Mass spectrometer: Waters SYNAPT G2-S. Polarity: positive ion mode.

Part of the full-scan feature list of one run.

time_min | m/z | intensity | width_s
2.25 | 373.147 | 2.1e3 | 4
2.25 | 307.115 | 1.7e3 | 4
2.25 | 239.164 | 7.9e2 | 5
2.25 | 290.141 | 7.1e2 | 6
2.25 | 315.124 | 4.4e2 | 9
2.25 | 309.129 | 3.7e2 | 9
2.25 | 171.149 | 3.6e2 | 6
2.25 | 293.137 | 3.6e2 | 13
2.25 | 253.144 | 3.6e2 | 9
2.27 | 184.097 | 2.2e3 | 8
2.27 | 118.066 | 1.3e3 | 5
2.27 | 207.100 | 1.0e3 | 11
2.27 | 189.113 | 9.4e2 | 9
2.27 | 148.039 | 8.9e2 | 6
2.27 | 174.091 | 8.2e2 | 9
2.27 | 209.129 | 7.3e2 | 3
2.27 | 263.089 | 6.8e2 | 5
2.27 | 254.138 | 5.1e2 | 4
2.27 | 237.123 | 4.7e2 | 11
2.27 | 441.193 | 4.5e2 | 5
2.27 | 463.254 | 4.3e2 | 18
2.27 | 358.128 | 3.5e2 | 6
2.27 | 305.151 | 3.0e2 | 6
2.29 | 357.151 | 3.8e3 | 4
2.29 | 327.202 | 3.3e3 | 3
2.29 | 266.138 | 2.6e3 | 6
2.29 | 173.117 | 1.9e3 | 6
2.29 | 274.107 | 1.7e3 | 4
2.29 | 316.122 | 9.3e2 | 7
2.29 | 258.132 | 7.5e2 | 5
2.29 | 283.165 | 6.2e2 | 19
2.29 | 217.121 | 5.9e2 | 11
2.29 | 285.077 | 5.7e2 | 7
2.29 | 304.122 | 4.4e2 | 6
2.31 | 239.126 | 5.2e3 | 4
2.31 | 181.122 | 4.1e3 | 4
2.31 | 187.086 | 2.7e3 | 3
2.31 | 163.112 | 2.3e3 | 6
2.31 | 269.173 | 1.3e3 | 5
2.31 | 160.076 | 1.3e3 | 6
2.31 | 249.110 | 1.1e3 | 5
2.31 | 145.101 | 1.1e3 | 6
2.31 | 139.074 | 1.1e3 | 4
2.31 | 212.128 | 1.1e3 | 7
2.31 | 159.092 | 9.3e2 | 4
2.31 | 193.158 | 8.3e2 | 9
2.31 | 211.170 | 7.3e2 | 7
2.31 | 176.071 | 6.8e2 | 5
2.31 | 253.155 | 5.6e2 | 14
2.32 | 259.097 | 3.6e3 | 5
2.32 | 328.211 | 1.8e3 | 6
2.32 | 360.147 | 1.1e3 | 5
2.32 | 282.130 | 7.6e2 | 5
2.32 | 333.125 | 7.0e2 | 4
2.32 | 149.061 | 6.2e2 | 7
2.32 | 311.146 | 5.4e2 | 37
2.34 | 455.094 | 4.1e3 | 3
2.34 | 433.112 | 4.1e3 | 3
2.34 | 351.137 | 3.3e3 | 7
2.34 | 123.044 | 1.8e3 | 4
2.34 | 293.149 | 1.7e3 | 7
2.34 | 188.107 | 1.5e3 | 4
2.34 | 450.140 | 1.3e3 | 4
2.34 | 220.079 | 1.0e3 | 5
2.34 | 162.092 | 9.4e2 | 4
2.34 | 468.249 | 7.8e2 | 4
2.34 | 285.132 | 6.4e2 | 6
2.34 | 300.181 | 3.8e2 | 11
2.34 | 225.148 | 3.5e2 | 8
2.34 | 136.922 | 2.9e2 | 14
2.36 | 349.121 | 2.3e3 | 4
2.36 | 554.223 | 1.5e3 | 4
2.36 | 299.127 | 1.4e3 | 7
2.36 | 194.118 | 6.2e2 | 35
2.36 | 209.119 | 5.6e2 | 8
2.36 | 263.164 | 5.1e2 | 9
2.36 | 219.101 | 5.1e2 | 4
2.36 | 196.954 | 3.1e2 | 8
2.36 | 245.154 | 3.1e2 | 4
2.37 | 326.196 | 2.2e3 | 6
2.37 | 211.130 | 1.5e3 | 5
2.37 | 164.071 | 1.1e3 | 3
2.37 | 267.121 | 9.8e2 | 12
2.37 | 136.075 | 7.9e2 | 6
2.37 | 369.152 | 7.6e2 | 8
2.37 | 399.162 | 7.1e2 | 4
2.37 | 237.110 | 4.3e2 | 8
2.39 | 109.101 | 5.2e3 | 6
2.39 | 397.164 | 3.7e3 | 3
2.39 | 151.112 | 3.4e3 | 4
2.39 | 568.202 | 2.0e3 | 3
2.39 | 158.082 | 1.7e3 | 3
2.39 | 242.175 | 9.3e2 | 5
2.39 | 144.082 | 6.0e2 | 9
2.39 | 225.123 | 6.0e2 | 6
2.39 | 207.063 | 5.0e2 | 12
2.39 | 161.097 | 5.0e2 | 9
2.39 | 352.160 | 4.1e2 | 7
2.41 | 180.138 | 5.7e3 | 3
2.41 | 266.137 | 4.0e3 | 5
2.41 | 111.081 | 3.7e3 | 5
2.41 | 123.117 | 2.5e3 | 5
2.41 | 170.081 | 2.3e3 | 3
2.41 | 133.102 | 1.8e3 | 7
2.41 | 425.177 | 1.7e3 | 6
2.41 | 207.066 | 1.4e3 | 6
2.41 | 442.170 | 1.2e3 | 5
2.41 | 233.154 | 1.1e3 | 6
2.41 | 168.102 | 8.3e2 | 4
2.41 | 411.164 | 7.4e2 | 4
2.41 | 284.091 | 7.2e2 | 5
2.41 | 195.137 | 6.9e2 | 4
2.41 | 251.163 | 5.4e2 | 6
2.41 | 343.136 | 5.1e2 | 13
2.41 | 159.081 | 3.3e2 | 7
2.43 | 175.148 | 2.9e3 | 5
2.43 | 258.115 | 1.4e3 | 6
2.43 | 427.193 | 1.0e3 | 8
2.43 | 177.127 | 8.8e2 | 6
2.43 | 221.153 | 8.3e2 | 8
2.43 | 149.133 | 4.4e2 | 7
2.45 | 301.070 | 5.7e3 | 4
2.45 | 433.112 | 4.9e3 | 4
2.45 | 224.128 | 4.5e3 | 5
2.45 | 149.096 | 3.2e3 | 9
2.45 | 242.139 | 2.9e3 | 4
2.45 | 469.073 | 2.9e3 | 4
2.45 | 264.121 | 2.7e3 | 5
2.45 | 348.183 | 2.6e3 | 6
2.45 | 239.125 | 1.3e3 | 4
2.45 | 288.089 | 8.5e2 | 6
2.45 | 178.123 | 7.6e2 | 9
2.45 | 371.167 | 4.8e2 | 6
2.45 | 223.171 | 4.4e2 | 6
2.45 | 404.141 | 4.0e2 | 5
2.45 | 236.168 | 3.1e2 | 15
2.47 | 426.175 | 2.3e3 | 5
2.47 | 348.111 | 5.1e2 | 8
2.47 | 120.081 | 5.0e2 | 11
2.47 | 370.093 | 4.3e2 | 6
2.49 | 241.104 | 2.0e3 | 4
2.49 | 369.152 | 1.6e3 | 4
2.49 | 209.117 | 8.1e2 | 9
2.49 | 401.183 | 6.5e2 | 7
2.49 | 223.095 | 4.7e2 | 14
2.49 | 355.172 | 4.3e2 | 10
2.51 | 181.087 | 1.7e3 | 4
2.51 | 249.148 | 4.3e2 | 18
2.51 | 204.102 | 4.3e2 | 3
2.51 | 240.122 | 3.5e2 | 5
2.52 | 196.095 | 4.7e3 | 3
2.52 | 223.097 | 1.6e3 | 5
2.52 | 272.091 | 9.8e2 | 5
2.52 | 304.122 | 7.9e2 | 8
2.52 | 128.071 | 4.2e2 | 10
2.52 | 452.155 | 3.8e2 | 5
2.52 | 269.138 | 3.2e2 | 14
2.52 | 243.120 | 3.1e2 | 10
2.54 | 373.146 | 5.7e3 | 4
2.54 | 614.207 | 3.5e3 | 4
2.54 | 156.066 | 2.8e3 | 4
2.54 | 259.096 | 2.3e3 | 4
2.54 | 212.059 | 2.3e3 | 4
2.54 | 166.123 | 1.7e3 | 4
2.54 | 148.040 | 1.6e3 | 5
2.54 | 139.112 | 1.1e3 | 5
2.54 | 197.115 | 1.1e3 | 6
2.54 | 313.159 | 1.0e3 | 4
2.54 | 435.126 | 8.0e2 | 4
2.54 | 173.117 | 7.9e2 | 5
2.54 | 322.131 | 7.9e2 | 8
2.54 | 307.165 | 6.8e2 | 5
2.54 | 153.019 | 4.0e2 | 6
2.54 | 113.986 | 3.5e2 | 4
2.56 | 242.139 | 3.5e3 | 5
2.56 | 385.146 | 2.4e3 | 6
2.56 | 477.101 | 1.6e3 | 4
2.56 | 107.049 | 9.5e2 | 5
2.56 | 183.102 | 9.1e2 | 4
2.56 | 201.112 | 6.9e2 | 6
2.56 | 220.096 | 5.7e2 | 4
2.56 | 129.067 | 5.6e2 | 10
2.56 | 240.159 | 5.2e2 | 6
2.56 | 151.039 | 5.2e2 | 6
2.56 | 372.237 | 5.2e2 | 7
2.56 | 134.060 | 4.6e2 | 3
2.57 | 178.086 | 1.9e3 | 12
2.57 | 150.091 | 1.5e3 | 9
2.57 | 337.212 | 1.2e3 | 4
2.57 | 214.144 | 1.1e3 | 4
2.57 | 196.133 | 8.6e2 | 6
2.57 | 231.102 | 6.4e2 | 6
2.59 | 202.123 | 5.7e3 | 3
2.59 | 174.092 | 2.0e3 | 12
2.59 | 180.138 | 1.4e3 | 6
2.59 | 191.070 | 1.3e3 | 6
2.59 | 304.119 | 6.6e2 | 5
2.59 | 280.120 | 6.5e2 | 5
2.59 | 225.110 | 5.4e2 | 6
2.59 | 224.092 | 4.4e2 | 8
2.59 | 246.074 | 3.8e2 | 10
2.59 | 327.122 | 3.0e2 | 10
2.59 | 193.084 | 3.0e2 | 5
2.59 | 307.151 | 3.0e2 | 5
2.61 | 246.113 | 1.1e3 | 3
2.61 | 216.138 | 9.1e2 | 3
2.61 | 262.107 | 8.2e2 | 3
2.61 | 229.123 | 4.6e2 | 6
2.61 | 311.162 | 3.8e2 | 11
2.61 | 247.132 | 3.3e2 | 10
2.61 | 217.106 | 3.1e2 | 5
2.61 | 221.119 | 2.9e2 | 6
2.63 | 233.092 | 3.5e3 | 5
2.63 | 186.091 | 1.2e3 | 3
2.63 | 130.050 | 1.1e3 | 4
2.63 | 173.082 | 6.0e2 | 13
2.63 | 491.805 | 5.3e2 | 4
2.63 | 117.070 | 4.1e2 | 5
2.63 | 164.038 | 3.2e2 | 6
2.63 | 238.108 | 2.9e2 | 8
2.64 | 206.081 | 6.7e3 | 5
2.64 | 188.071 | 4.7e3 | 4
2.64 | 371.131 | 4.4e3 | 6
2.64 | 190.123 | 3.5e3 | 16
2.64 | 173.117 | 3.0e3 | 3
2.64 | 160.076 | 2.5e3 | 4
2.64 | 118.066 | 1.7e3 | 4
2.64 | 146.060 | 1.4e3 | 4
2.64 | 130.065 | 1.4e3 | 4
2.64 | 532.644 | 1.3e3 | 4
2.64 | 132.081 | 8.4e2 | 11
2.64 | 387.103 | 7.9e2 | 6
2.64 | 253.143 | 6.5e2 | 11
2.64 | 308.163 | 6.2e2 | 4
2.64 | 217.122 | 4.9e2 | 27
2.64 | 113.964 | 4.2e2 | 6
2.64 | 300.087 | 3.0e2 | 9
2.66 | 197.129 | 5.7e3 | 4
2.66 | 244.154 | 3.9e3 | 4
2.66 | 240.142 | 3.2e3 | 3
2.66 | 266.136 | 3.2e3 | 4
2.66 | 264.121 | 3.1e3 | 4
2.66 | 123.117 | 2.6e3 | 4
2.66 | 169.122 | 2.3e3 | 5
2.66 | 167.107 | 1.9e3 | 6
2.66 | 151.112 | 1.6e3 | 6
2.66 | 196.133 | 1.5e3 | 4
2.66 | 224.128 | 1.0e3 | 4
2.66 | 297.168 | 7.7e2 | 5
2.66 | 241.140 | 6.1e2 | 7
2.66 | 207.065 | 5.9e2 | 13
2.66 | 265.120 | 4.3e2 | 8
2.66 | 427.194 | 3.7e2 | 10
2.68 | 270.079 | 5.6e3 | 14
2.68 | 226.144 | 5.4e3 | 5
2.68 | 273.167 | 8.5e2 | 8
2.68 | 193.159 | 7.0e2 | 3
2.68 | 186.113 | 5.4e2 | 8
2.68 | 280.097 | 4.4e2 | 30
2.68 | 111.081 | 4.2e2 | 5
2.69 | 445.076 | 4.5e3 | 5
2.69 | 173.133 | 1.9e3 | 4
2.69 | 191.143 | 7.5e2 | 12
2.69 | 147.117 | 7.5e2 | 8
2.69 | 204.101 | 3.9e2 | 18
2.69 | 143.085 | 3.8e2 | 9
2.72 | 287.146 | 2.0e3 | 10
2.72 | 203.106 | 5.9e2 | 10
2.72 | 136.922 | 5.7e2 | 8
2.72 | 164.070 | 3.6e2 | 13
2.72 | 177.948 | 3.5e2 | 28
2.72 | 261.148 | 2.9e2 | 23
2.74 | 162.091 | 5.2e3 | 6
2.74 | 269.136 | 3.3e3 | 5
2.74 | 221.129 | 1.5e3 | 8
2.74 | 161.107 | 1.3e3 | 7
2.74 | 225.123 | 1.2e3 | 6
2.74 | 223.132 | 9.9e2 | 5
2.74 | 179.118 | 9.0e2 | 5
2.74 | 274.108 | 4.5e2 | 11
2.74 | 180.103 | 3.7e2 | 13
2.76 | 346.222 | 6.0e3 | 4
2.76 | 186.091 | 1.8e3 | 4
2.76 | 212.106 | 1.0e3 | 6
2.76 | 148.078 | 9.7e2 | 3
2.76 | 293.135 | 4.6e2 | 5
2.76 | 171.150 | 3.2e2 | 30
2.77 | 246.044 | 5.6e3 | 4
2.77 | 344.011 | 1.9e3 | 4
2.77 | 385.146 | 1.5e3 | 5
2.77 | 190.086 | 1.1e3 | 4
2.77 | 118.065 | 1.1e3 | 4
2.77 | 387.162 | 6.8e2 | 6
2.77 | 193.085 | 6.5e2 | 7
2.77 | 331.173 | 5.4e2 | 8
2.77 | 333.147 | 4.2e2 | 5
2.77 | 362.169 | 3.7e2 | 10
2.79 | 501.173 | 4.1e3 | 4
2.79 | 285.148 | 2.3e3 | 6
2.79 | 107.049 | 1.9e3 | 6
2.79 | 159.081 | 1.5e3 | 6
2.79 | 287.091 | 1.3e3 | 6
2.79 | 147.081 | 1.2e3 | 4
2.79 | 173.096 | 6.3e2 | 7
2.79 | 303.159 | 6.2e2 | 5
2.79 | 291.137 | 3.3e2 | 9
2.81 | 175.148 | 6.3e3 | 4
2.81 | 133.101 | 1.3e3 | 7
2.81 | 119.086 | 9.7e2 | 6
2.81 | 409.183 | 7.1e2 | 4
2.81 | 295.152 | 6.1e2 | 6
2.81 | 239.126 | 5.2e2 | 6
2.81 | 236.168 | 4.9e2 | 15
2.81 | 221.116 | 4.4e2 | 11
2.81 | 277.145 | 2.9e2 | 9
2.83 | 170.118 | 5.1e3 | 4
2.83 | 285.075 | 1.3e3 | 3
2.83 | 189.128 | 8.6e2 | 5
2.83 | 255.159 | 7.5e2 | 4
2.83 | 229.141 | 5.6e2 | 16
2.83 | 423.162 | 5.3e2 | 6
2.83 | 177.128 | 3.7e2 | 16
2.84 | 145.991 | 3.1e3 | 12
2.84 | 191.106 | 9.5e2 | 5
2.84 | 371.167 | 8.7e2 | 6
2.84 | 131.085 | 5.9e2 | 6
2.84 | 174.058 | 5.3e2 | 6
2.84 | 265.154 | 5.2e2 | 5
2.86 | 235.107 | 2.6e3 | 3
2.86 | 268.154 | 2.0e3 | 3
2.86 | 250.144 | 1.9e3 | 4
2.86 | 134.097 | 1.5e3 | 4
2.86 | 331.127 | 1.2e3 | 7
2.86 | 525.128 | 1.1e3 | 7
2.86 | 175.112 | 8.4e2 | 6
2.86 | 214.085 | 8.2e2 | 10
2.86 | 429.209 | 6.5e2 | 4
2.86 | 443.135 | 6.5e2 | 7
2.86 | 279.171 | 6.3e2 | 6
2.86 | 236.092 | 5.8e2 | 4
2.86 | 297.181 | 4.8e2 | 3
2.86 | 547.115 | 4.2e2 | 5
2.86 | 646.220 | 3.5e2 | 5
2.86 | 238.151 | 3.5e2 | 5
2.88 | 491.117 | 5.8e3 | 4
2.88 | 315.086 | 1.8e3 | 4
2.88 | 275.091 | 1.3e3 | 4
2.88 | 242.139 | 1.2e3 | 5
2.88 | 237.148 | 1.1e3 | 7
2.88 | 225.043 | 1.1e3 | 3
2.88 | 191.117 | 9.5e2 | 7
2.88 | 249.149 | 9.2e2 | 4
2.88 | 197.117 | 7.5e2 | 7
2.88 | 179.106 | 6.5e2 | 9
2.88 | 231.138 | 4.2e2 | 15
2.88 | 181.050 | 3.9e2 | 5
2.88 | 146.096 | 3.8e2 | 7
2.89 | 121.101 | 5.2e3 | 6
2.89 | 195.174 | 4.8e3 | 5
2.89 | 213.185 | 3.7e3 | 6
2.89 | 271.060 | 3.6e3 | 5
2.89 | 427.168 | 3.5e3 | 6
2.89 | 387.162 | 2.6e3 | 5
2.89 | 107.086 | 2.6e3 | 6
2.89 | 389.217 | 2.1e3 | 5
2.89 | 135.117 | 1.6e3 | 6
2.89 | 240.159 | 1.3e3 | 4
2.89 | 371.206 | 1.2e3 | 6
2.89 | 235.167 | 1.2e3 | 6
2.89 | 203.128 | 1.2e3 | 10
2.89 | 185.117 | 1.0e3 | 11
2.89 | 442.129 | 7.7e2 | 5
2.89 | 109.102 | 7.6e2 | 7
2.89 | 487.196 | 6.7e2 | 4
2.89 | 149.133 | 6.5e2 | 11
2.89 | 382.206 | 6.1e2 | 5
2.89 | 473.172 | 5.6e2 | 5
2.89 | 137.133 | 3.5e2 | 8
2.91 | 267.158 | 2.1e3 | 9
2.91 | 157.123 | 1.0e3 | 6
2.91 | 170.060 | 9.1e2 | 3
2.91 | 403.136 | 5.2e2 | 5
2.91 | 335.184 | 4.0e2 | 5
2.91 | 245.152 | 3.7e2 | 6
2.91 | 111.117 | 3.4e2 | 5
2.91 | 267.106 | 3.3e2 | 5
2.93 | 346.223 | 3.1e3 | 4
2.93 | 644.182 | 7.1e2 | 15
2.93 | 144.992 | 4.4e2 | 10
2.93 | 317.102 | 3.7e2 | 6
2.95 | 118.066 | 6.5e3 | 6
2.95 | 226.144 | 2.6e3 | 5
2.95 | 311.159 | 1.4e3 | 3
2.95 | 196.954 | 4.8e2 | 28
2.95 | 649.136 | 4.0e2 | 18
2.95 | 244.155 | 3.8e2 | 18
2.95 | 255.066 | 3.7e2 | 4
2.95 | 394.198 | 3.1e2 | 7
2.96 | 167.107 | 2.4e3 | 8
2.96 | 207.099 | 8.6e2 | 5
